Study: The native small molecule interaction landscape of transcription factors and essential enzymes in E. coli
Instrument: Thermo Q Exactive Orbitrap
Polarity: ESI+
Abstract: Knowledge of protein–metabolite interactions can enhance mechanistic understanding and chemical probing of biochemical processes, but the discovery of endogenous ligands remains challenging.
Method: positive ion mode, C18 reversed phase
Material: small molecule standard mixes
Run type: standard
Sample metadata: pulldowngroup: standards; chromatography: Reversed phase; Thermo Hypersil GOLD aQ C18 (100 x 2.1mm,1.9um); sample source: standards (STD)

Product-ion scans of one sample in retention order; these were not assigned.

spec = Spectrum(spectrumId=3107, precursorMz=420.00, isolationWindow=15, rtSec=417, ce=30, peaks=[(119.086, 100), (71.086, 95), (149.023, 80), (93.037, 74), (413.266, 64), (57.071, 62), (85.102, 61), (107.053, 29), (109.102, 25), (95.086, 25), (237.078, 23), (75.027, 23), (171.014, 23), (89.060, 22), (80.948, 22), (69.071, 22), (413.349, 21), (239.149, 19), (185.030, 19), (414.267, 19), (127.148, 18), (411.259, 18), (167.055, 17), (81.070, 17), (83.086, 15), (417.213, 14), (151.024, 13), (417.341, 13)])

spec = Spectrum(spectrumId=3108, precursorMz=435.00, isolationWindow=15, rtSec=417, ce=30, peaks=[(90.977, 100), (89.060, 99), (95.086, 78), (57.071, 72), (239.148, 69), (93.037, 63), (80.948, 56), (167.055, 56), (69.071, 54), (81.071, 53), (410.380, 51), (109.101, 49), (158.964, 46), (71.086, 45), (226.951, 43), (183.051, 43), (83.086, 42), (133.086, 38), (429.319, 35), (419.336, 34), (85.102, 33), (123.117, 33), (107.053, 32), (169.034, 31), (67.055, 31), (421.350, 29), (98.984, 29), (237.079, 29)])

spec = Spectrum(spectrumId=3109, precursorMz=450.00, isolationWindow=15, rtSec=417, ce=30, peaks=[(271.059, 100), (93.037, 92), (149.023, 53), (95.086, 48), (57.071, 48), (80.948, 48), (69.071, 46), (89.060, 45), (428.133, 39), (67.055, 36), (239.149, 35), (443.336, 33), (445.160, 32), (81.070, 32), (109.101, 29), (185.029, 28), (83.086, 27), (91.058, 26), (71.086, 23), (416.221, 23), (64.978, 22), (123.117, 21), (85.102, 21), (55.055, 20), (75.027, 20), (171.014, 20), (272.064, 20), (437.312, 20)])

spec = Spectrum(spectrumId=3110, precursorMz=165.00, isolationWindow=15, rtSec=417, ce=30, peaks=[(163.112, 100), (132.959, 93), (163.039, 75), (109.065, 74), (149.023, 62), (122.974, 62), (104.964, 57), (89.071, 55), (123.081, 53), (90.948, 51), (81.070, 51), (158.154, 47), (72.045, 44), (107.086, 38), (95.049, 35), (119.951, 33), (51.940, 31), (95.086, 31), (72.938, 28), (93.070, 27), (114.948, 27), (153.091, 27), (109.101, 26), (150.969, 25), (83.086, 25), (137.060, 24), (108.958, 24), (90.977, 24)])

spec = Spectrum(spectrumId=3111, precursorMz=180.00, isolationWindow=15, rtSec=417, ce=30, peaks=[(159.013, 100), (179.034, 70), (132.959, 65), (149.023, 58), (123.080, 53), (105.034, 46), (119.951, 43), (95.086, 42), (163.977, 41), (51.941, 39), (81.070, 35), (116.966, 33), (132.102, 33), (178.107, 32), (121.101, 32), (177.956, 31), (173.079, 31), (137.096, 30), (107.086, 29), (102.948, 29), (93.070, 29), (179.106, 27), (119.086, 27), (130.982, 27), (88.022, 27), (109.101, 26), (180.101, 26), (69.070, 26)])

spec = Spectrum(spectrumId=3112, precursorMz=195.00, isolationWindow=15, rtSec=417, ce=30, peaks=[(74.097, 100), (69.071, 71), (95.086, 63), (57.071, 57), (139.111, 56), (194.117, 56), (81.070, 54), (89.060, 49), (121.101, 48), (187.009, 47), (195.174, 46), (109.101, 42), (191.143, 41), (100.076, 41), (111.117, 40), (83.086, 40), (167.070, 40), (107.086, 37), (95.050, 35), (93.070, 35), (123.080, 32), (137.096, 31), (135.044, 31), (55.055, 31), (109.065, 29), (93.037, 28), (119.086, 27), (85.065, 25)])

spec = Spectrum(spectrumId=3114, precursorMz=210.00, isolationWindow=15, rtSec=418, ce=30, peaks=[(202.963, 100), (149.023, 95), (141.000, 87), (57.071, 67), (201.024, 62), (158.027, 60), (95.086, 54), (209.153, 52), (171.013, 46), (81.070, 44), (95.050, 43), (191.143, 43), (209.116, 39), (109.101, 38), (93.070, 31), (186.969, 31), (69.071, 31), (107.086, 31), (67.055, 30), (80.948, 29), (121.101, 28), (177.956, 27), (83.086, 27), (192.961, 26), (53.039, 26), (55.055, 25), (71.050, 23), (116.053, 22)])

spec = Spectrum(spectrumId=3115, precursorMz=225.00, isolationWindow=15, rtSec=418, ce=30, peaks=[(90.977, 100), (225.043, 49), (224.128, 38), (95.049, 30), (93.070, 29), (141.000, 25), (215.040, 23), (57.071, 23), (81.070, 22), (219.046, 21), (69.071, 20), (95.086, 19), (109.101, 17), (165.055, 17), (185.029, 16), (53.039, 15), (121.101, 14), (123.081, 13), (83.086, 13), (67.055, 13), (79.055, 12), (107.086, 12), (121.065, 11), (55.055, 11), (192.962, 11), (158.964, 11), (97.065, 10), (135.117, 10)])

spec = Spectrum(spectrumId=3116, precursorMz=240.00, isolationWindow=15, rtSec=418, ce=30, peaks=[(237.079, 100), (57.071, 45), (58.066, 44), (223.064, 28), (81.070, 26), (95.086, 24), (238.080, 20), (69.070, 19), (235.169, 19), (91.058, 18), (123.117, 17), (239.071, 17), (237.147, 16), (109.101, 15), (55.055, 14), (71.086, 14), (83.086, 14), (67.055, 13), (226.893, 13), (107.086, 11), (121.101, 11), (85.102, 9), (93.070, 9), (97.102, 9), (218.868, 9), (89.060, 9), (209.116, 8), (135.080, 8)])

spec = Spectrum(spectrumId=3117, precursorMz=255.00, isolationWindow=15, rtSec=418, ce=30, peaks=[(57.071, 100), (249.184, 85), (95.086, 69), (81.070, 66), (149.023, 55), (69.071, 51), (209.117, 50), (109.101, 48), (98.984, 43), (71.086, 38), (67.055, 36), (83.086, 35), (218.868, 34), (97.102, 34), (51.941, 32), (55.055, 31), (251.126, 30), (107.086, 25), (97.065, 23), (93.037, 23), (255.063, 23), (111.044, 22), (88.076, 22), (121.101, 22), (123.117, 21), (85.065, 19), (71.050, 18), (123.081, 17)])

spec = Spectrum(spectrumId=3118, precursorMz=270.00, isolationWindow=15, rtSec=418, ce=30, peaks=[(57.071, 100), (95.086, 75), (71.086, 72), (218.868, 50), (81.070, 49), (69.070, 48), (83.086, 45), (270.315, 45), (109.101, 43), (85.102, 37), (67.055, 33), (97.102, 30), (88.076, 29), (55.055, 29), (123.117, 26), (51.941, 23), (220.884, 21), (106.086, 20), (121.101, 18), (236.879, 15), (107.086, 14), (93.070, 14), (219.874, 13), (135.116, 12), (265.178, 12), (71.050, 12), (123.080, 12), (70.066, 11)])

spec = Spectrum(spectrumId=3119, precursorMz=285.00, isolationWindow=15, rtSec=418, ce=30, peaks=[(284.295, 100), (149.023, 73), (57.071, 57), (282.278, 47), (69.071, 46), (218.868, 37), (81.070, 36), (283.260, 35), (95.086, 34), (109.101, 27), (71.086, 26), (83.086, 26), (97.102, 26), (220.884, 24), (55.055, 23), (285.299, 22), (88.076, 21), (67.055, 21), (102.948, 18), (135.117, 17), (121.101, 15), (208.883, 14), (107.086, 14), (71.050, 14), (242.247, 13), (89.060, 12), (93.071, 12), (219.868, 12)])
